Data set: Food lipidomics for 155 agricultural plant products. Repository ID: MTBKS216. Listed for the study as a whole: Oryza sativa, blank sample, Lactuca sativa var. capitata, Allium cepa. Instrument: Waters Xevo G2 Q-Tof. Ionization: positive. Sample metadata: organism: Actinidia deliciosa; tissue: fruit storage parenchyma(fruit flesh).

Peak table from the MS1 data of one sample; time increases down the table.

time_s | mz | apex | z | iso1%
703 | 392.291 | 4.3e2 | - | -
703 | 167.034 | 3.3e2 | - | -
704 | 188.962 | 7.8e2 | - | -
704 | 149.932 | 8.8e2 | - | -
704 | 149.024 | 8.8e2 | - | -
704 | 128.107 | 5.6e2 | - | -
704 | 158.156 | 2.4e2 | - | -
704 | 427.373 | 4.4e2 | - | -
705 | 183.149 | 5.4e2 | - | -
705 | 279.155 | 3.1e2 | - | -
705 | 427.390 | 3.0e2 | - | -
705 | 215.016 | 2.9e2 | - | -
705 | 171.140 | 2.9e2 | - | -
706 | 237.145 | 2.3e2 | - | -
706 | 149.928 | 8.2e2 | - | -
706 | 1592.480 | 4.3e2 | - | -
706 | 125.105 | 3.3e2 | - | -
706 | 427.365 | 2.7e2 | - | -
707 | 236.997 | 3.8e2 | - | -
707 | 1593.505 | 2.9e2 | - | -
707 | 190.960 | 7.5e2 | - | -
707 | 209.084 | 2.3e2 | - | -
707 | 151.123 | 4.4e2 | - | -
707 | 128.110 | 4.0e2 | - | -
707 | 114.095 | 2.4e2 | - | -
707 | 871.572 | 2.3e2 | 1 | 48
708 | 392.279 | 4.7e2 | - | -
708 | 215.013 | 3.1e2 | - | -
708 | 1593.464 | 2.7e2 | - | -
708 | 171.148 | 7.2e2 | - | -
708 | 237.186 | 3.4e2 | - | -
708 | 1591.474 | 4.5e2 | - | -
708 | 199.170 | 2.2e2 | - | -
708 | 170.131 | 9.5e2 | - | -
708 | 139.124 | 3.8e2 | - | -
709 | 301.215 | 3.9e2 | - | -
709 | 209.076 | 3.2e2 | - | -
709 | 129.101 | 6.3e2 | - | -
709 | 890.731 | 2.9e2 | - | -
709 | 149.019 | 3.7e2 | - | -
710 | 188.957 | 9.1e2 | - | -
710 | 156.117 | 2.8e2 | - | -
710 | 190.957 | 4.6e2 | - | -
711 | 690.520 | 2.8e2 | - | -
711 | 128.110 | 4.6e2 | - | -
711 | 1592.464 | 6.5e2 | 1 | 40
711 | 155.118 | 5.0e2 | - | -
711 | 279.160 | 3.7e2 | - | -
711 | 118.086 | 2.9e2 | - | -
711 | 114.092 | 5.8e2 | - | -
711 | 151.118 | 4.0e2 | - | -
711 | 170.118 | 2.3e2 | - | -
712 | 111.090 | 5.4e2 | - | -
712 | 142.123 | 4.7e2 | - | -
712 | 129.106 | 3.0e2 | - | -
712 | 139.116 | 2.3e2 | - | -
712 | 155.122 | 2.4e2 | - | -
712 | 190.953 | 7.4e2 | - | -
713 | 128.106 | 4.7e2 | - | -
713 | 147.938 | 4.8e2 | - | -
713 | 301.210 | 3.6e2 | - | -
713 | 171.146 | 7.0e2 | - | -
713 | 1592.488 | 4.9e2 | - | -
713 | 285.222 | 3.1e2 | - | -
713 | 207.149 | 2.5e2 | - | -
713 | 156.137 | 3.2e2 | - | -
713 | 171.156 | 3.1e2 | - | -
713 | 338.345 | 2.6e2 | - | -
713 | 195.121 | 2.4e2 | - | -
713 | 894.739 | 2.3e2 | - | -
714 | 237.000 | 3.2e2 | - | -
714 | 427.382 | 4.3e2 | - | -
714 | 215.017 | 3.5e2 | - | -
714 | 155.108 | 2.9e2 | - | -
714 | 165.139 | 2.9e2 | - | -
714 | 129.100 | 2.4e2 | - | -
715 | 1591.456 | 4.1e2 | - | -
715 | 392.290 | 3.0e2 | - | -
716 | 301.219 | 7.3e2 | - | -
716 | 190.960 | 5.8e2 | - | -
716 | 1591.473 | 3.6e2 | - | -
716 | 392.285 | 4.8e2 | - | -
716 | 137.108 | 2.8e2 | - | -
717 | 155.121 | 2.5e2 | - | -
717 | 147.932 | 1.0e3 | - | -
717 | 183.152 | 4.2e2 | - | -
717 | 111.087 | 3.5e2 | - | -
717 | 714.508 | 3.4e2 | - | -
717 | 419.325 | 3.2e2 | - | -
717 | 156.141 | 2.3e2 | - | -
718 | 139.124 | 3.5e2 | - | -
718 | 338.342 | 2.5e2 | - | -
718 | 170.127 | 8.8e2 | - | -
718 | 279.160 | 3.3e2 | - | -
718 | 151.124 | 5.5e2 | - | -
719 | 111.092 | 8.2e2 | - | -
719 | 129.104 | 5.1e2 | - | -
719 | 1592.480 | 3.6e2 | - | -
719 | 155.123 | 3.0e2 | - | -
719 | 129.101 | 4.0e2 | - | -
719 | 219.173 | 3.1e2 | - | -
719 | 392.292 | 6.1e2 | - | -
720 | 1592.496 | 2.5e2 | - | -
720 | 191.074 | 2.5e2 | - | -
720 | 190.957 | 6.0e2 | - | -
720 | 427.379 | 5.5e2 | - | -
720 | 128.108 | 5.5e2 | - | -
721 | 171.142 | 2.8e2 | - | -
721 | 125.112 | 2.6e2 | - | -
721 | 279.163 | 3.4e2 | - | -
721 | 147.932 | 8.9e2 | - | -
721 | 114.091 | 5.8e2 | - | -
721 | 207.158 | 4.2e2 | - | -
722 | 450.352 | 2.4e2 | - | -
722 | 167.033 | 3.6e2 | - | -
722 | 1592.467 | 2.8e2 | - | -
722 | 170.131 | 8.4e2 | - | -
722 | 183.148 | 5.2e2 | - | -
722 | 156.143 | 2.7e2 | - | -
723 | 128.104 | 4.4e2 | - | -
723 | 142.121 | 4.6e2 | - | -
723 | 1591.454 | 3.7e2 | - | -
724 | 118.084 | 3.2e2 | - | -
724 | 894.748 | 2.5e2 | - | -
724 | 190.961 | 4.7e2 | - | -
724 | 198.158 | 3.2e2 | - | -
724 | 1593.483 | 5.9e2 | - | -
725 | 139.123 | 6.2e2 | - | -
725 | 392.286 | 4.3e2 | - | -
725 | 149.927 | 2.3e2 | - | -
725 | 158.150 | 3.0e2 | - | -
725 | 251.180 | 2.6e2 | - | -
725 | 936.792 | 2.4e2 | - | -
725 | 125.107 | 5.9e2 | - | -
725 | 129.106 | 3.7e2 | - | -
725 | 111.089 | 6.0e2 | - | -
725 | 207.159 | 3.0e2 | - | -
726 | 155.120 | 4.2e2 | - | -
726 | 1262.172 | 3.4e2 | - | -
726 | 157.090 | 2.6e2 | - | -
726 | 690.501 | 2.6e2 | - | -
727 | 171.151 | 4.9e2 | - | -
727 | 142.125 | 3.0e2 | - | -
727 | 137.108 | 2.3e2 | - | -
727 | 149.018 | 4.0e2 | - | -
727 | 142.121 | 2.5e2 | - | -
727 | 301.215 | 4.5e2 | - | -
728 | 215.017 | 3.9e2 | - | -
728 | 190.960 | 5.8e2 | - | -
728 | 153.131 | 5.1e2 | - | -
728 | 151.124 | 4.2e2 | - | -
728 | 890.728 | 3.2e2 | - | -
728 | 129.069 | 3.7e2 | - | -
729 | 427.381 | 4.2e2 | - | -
729 | 155.115 | 3.6e2 | - | -
729 | 301.225 | 2.5e2 | - | -
729 | 129.101 | 4.9e2 | - | -
729 | 392.292 | 3.5e2 | - | -
730 | 171.147 | 4.4e2 | - | -
730 | 219.170 | 2.4e2 | - | -
730 | 301.212 | 2.6e2 | - | -
730 | 450.356 | 3.3e2 | - | -
730 | 156.134 | 5.7e2 | - | -
730 | 392.286 | 3.7e2 | - | -
730 | 137.108 | 3.0e2 | - | -
730 | 198.162 | 2.5e2 | - | -
731 | 236.993 | 4.7e2 | - | -
731 | 125.109 | 4.8e2 | - | -
732 | 188.956 | 4.7e2 | - | -
732 | 183.146 | 7.7e2 | - | -
732 | 157.138 | 3.2e2 | - | -
733 | 147.931 | 8.0e2 | - | -
733 | 129.103 | 3.9e2 | - | -
733 | 1592.458 | 3.8e2 | - | -
733 | 155.120 | 3.1e2 | - | -
733 | 183.152 | 7.1e2 | - | -
733 | 190.959 | 6.0e2 | - | -
734 | 188.960 | 5.6e2 | - | -
734 | 419.320 | 4.7e2 | - | -
734 | 1591.441 | 2.7e2 | - | -
734 | 301.219 | 2.7e2 | - | -
734 | 171.149 | 8.9e2 | - | -
734 | 279.155 | 2.6e2 | - | -
735 | 128.109 | 6.1e2 | - | -
735 | 690.503 | 2.7e2 | - | -
735 | 147.934 | 7.8e2 | - | -
735 | 195.121 | 3.3e2 | - | -
735 | 170.130 | 9.7e2 | - | -
735 | 137.105 | 3.1e2 | - | -
735 | 338.339 | 2.6e2 | - | -
736 | 188.954 | 5.4e2 | - | -
736 | 207.160 | 2.7e2 | - | -
736 | 237.172 | 2.4e2 | - | -
736 | 151.122 | 3.7e2 | - | -
736 | 118.085 | 3.5e2 | - | -
737 | 170.152 | 3.6e2 | - | -
737 | 199.174 | 3.3e2 | - | -
737 | 207.154 | 3.1e2 | - | -
737 | 111.093 | 6.7e2 | - | -
737 | 129.101 | 3.5e2 | - | -
